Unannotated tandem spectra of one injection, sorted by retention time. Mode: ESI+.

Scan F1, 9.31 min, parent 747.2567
x:747.2542 | ab:100
x:745.2561 | ab:91
x:583.2061 | ab:16
x:581.2094 | ab:14
x:304.1873 | ab:13
x:221.0684 | ab:11
x:582.2118 | ab:5
x:584.2079 | ab:5
x:199.0859 | ab:4
x:253.0160 | ab:4
x:251.0163 | ab:4

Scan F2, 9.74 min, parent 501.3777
x:501.3774 | ab:100
x:408.3264 | ab:45
x:93.0705 | ab:38
x:440.3533 | ab:38
x:107.0860 | ab:19
x:409.3308 | ab:17

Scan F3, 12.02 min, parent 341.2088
x:341.2086 | ab:100
x:339.2732 | ab:17
x:338.2696 | ab:5

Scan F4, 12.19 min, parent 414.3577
x:414.3575 | ab:100
x:85.0284 | ab:50

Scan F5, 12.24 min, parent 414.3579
x:414.3571 | ab:100
x:85.0281 | ab:50

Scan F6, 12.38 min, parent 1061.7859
x:510.3909 | ab:100
x:104.1067 | ab:50
x:552.4013 | ab:35
x:1061.7853 | ab:33
x:511.3944 | ab:28
x:184.0726 | ab:14
x:553.4048 | ab:10
x:512.3975 | ab:5

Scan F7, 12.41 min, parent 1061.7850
x:510.3909 | ab:100
x:104.1067 | ab:56
x:552.4016 | ab:36
x:1061.7848 | ab:31
x:511.3944 | ab:30
x:184.0725 | ab:14
x:553.4052 | ab:11
x:512.3976 | ab:5

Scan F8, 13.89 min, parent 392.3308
x:392.3309 | ab:100
x:172.1117 | ab:17
x:375.3052 | ab:7

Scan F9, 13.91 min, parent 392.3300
x:392.3307 | ab:100
x:172.1119 | ab:20
x:375.3046 | ab:11
x:173.1160 | ab:4
x:157.1006 | ab:4

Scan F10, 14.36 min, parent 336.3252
x:126.0543 | ab:100
x:152.0702 | ab:52
x:140.0698 | ab:48
x:154.0488 | ab:36
x:128.0702 | ab:30
x:95.0854 | ab:28

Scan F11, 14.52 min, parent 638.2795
x:638.2782 | ab:100
x:574.3169 | ab:37
x:575.3218 | ab:15
x:636.2574 | ab:13
x:635.2484 | ab:10
x:503.2819 | ab:8
x:531.2758 | ab:7
x:556.3065 | ab:6
x:487.2477 | ab:5

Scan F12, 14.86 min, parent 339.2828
x:126.0540 | ab:100
x:152.0697 | ab:55
x:140.0696 | ab:40
x:337.2546 | ab:25
x:321.3146 | ab:22
x:166.0851 | ab:21

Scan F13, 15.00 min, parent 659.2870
x:659.2869 | ab:100
x:184.0724 | ab:28
x:639.3143 | ab:3
x:104.1060 | ab:2
x:124.9997 | ab:2
x:637.3071 | ab:2

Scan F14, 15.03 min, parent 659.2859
x:659.2865 | ab:100
x:184.0721 | ab:31
x:639.3129 | ab:3

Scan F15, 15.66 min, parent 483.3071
x:483.3075 | ab:100
x:343.2232 | ab:13

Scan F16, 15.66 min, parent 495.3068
x:495.3077 | ab:100
x:355.2235 | ab:13

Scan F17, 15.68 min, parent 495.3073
x:495.3078 | ab:100
x:355.2240 | ab:11

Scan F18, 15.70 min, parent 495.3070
x:495.3072 | ab:100
x:355.2225 | ab:14

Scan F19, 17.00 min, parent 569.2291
x:569.2314 | ab:100
x:567.2155 | ab:21
x:541.2365 | ab:10
x:481.1794 | ab:9
x:549.2076 | ab:6
x:461.2316 | ab:5

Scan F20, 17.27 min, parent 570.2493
x:570.2497 | ab:100
x:511.2364 | ab:26
x:512.2401 | ab:9
x:538.2253 | ab:4
x:510.2292 | ab:2
x:567.4837 | ab:2
x:539.2273 | ab:2
x:513.2433 | ab:2
x:104.1065 | ab:1
x:496.2162 | ab:1
x:555.2278 | ab:1
x:483.2192 | ab:1
x:541.2140 | ab:1
x:184.0728 | ab:1

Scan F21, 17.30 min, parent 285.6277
x:270.1167 | ab:100
x:213.0908 | ab:24
x:227.0881 | ab:19
x:242.1103 | ab:13
x:256.1201 | ab:13

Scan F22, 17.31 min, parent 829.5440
x:184.0726 | ab:100
x:829.5436 | ab:20
x:439.2850 | ab:7
x:185.0763 | ab:6
x:826.5953 | ab:4
x:826.6683 | ab:4
x:91.0542 | ab:4
x:93.0695 | ab:3
x:119.0851 | ab:3
x:131.0852 | ab:3
x:124.9992 | ab:3
x:168.0779 | ab:3
x:157.0490 | ab:3

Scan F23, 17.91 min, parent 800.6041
x:184.0726 | ab:100
x:104.1068 | ab:20
x:800.6043 | ab:17
x:168.0776 | ab:8
x:798.6004 | ab:7
x:132.1018 | ab:5
x:185.0756 | ab:4
x:86.0964 | ab:3
x:124.9993 | ab:3

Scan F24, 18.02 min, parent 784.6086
x:184.0727 | ab:100
x:784.6095 | ab:50
x:168.0775 | ab:24
x:782.5704 | ab:6
x:185.0769 | ab:5
x:124.9991 | ab:3
x:104.1070 | ab:3
x:86.0962 | ab:3

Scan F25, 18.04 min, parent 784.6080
x:184.0728 | ab:100
x:784.6097 | ab:52
x:168.0777 | ab:23
x:782.5709 | ab:7
x:185.0765 | ab:5
x:86.0966 | ab:3
x:124.9992 | ab:3

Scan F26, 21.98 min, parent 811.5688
x:184.0732 | ab:100
x:551.5411 | ab:36
x:552.5448 | ab:15
x:85.1011 | ab:8
x:185.0757 | ab:6
x:71.0859 | ab:5
x:550.5559 | ab:4
x:99.1171 | ab:4
x:553.5477 | ab:4

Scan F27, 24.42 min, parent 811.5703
x:184.0726 | ab:100
x:551.5388 | ab:33
x:552.5420 | ab:14
x:185.0759 | ab:5
x:85.1012 | ab:5
x:553.5439 | ab:4
x:550.5528 | ab:3
x:71.0856 | ab:3

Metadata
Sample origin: Dictyonella (sponge)
Study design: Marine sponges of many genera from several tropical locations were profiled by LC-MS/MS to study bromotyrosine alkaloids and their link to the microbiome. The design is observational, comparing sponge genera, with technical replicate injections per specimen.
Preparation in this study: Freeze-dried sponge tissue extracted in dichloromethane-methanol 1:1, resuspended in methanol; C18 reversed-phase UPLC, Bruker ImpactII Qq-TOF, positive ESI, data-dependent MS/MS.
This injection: method: C18 reversed phase, positive ESI, Bruker ImpactII Qq-TOF; extract: dichloromethane-methanol (1:1); setting: Solomon Islands; material: frozen sponge tissue
Title: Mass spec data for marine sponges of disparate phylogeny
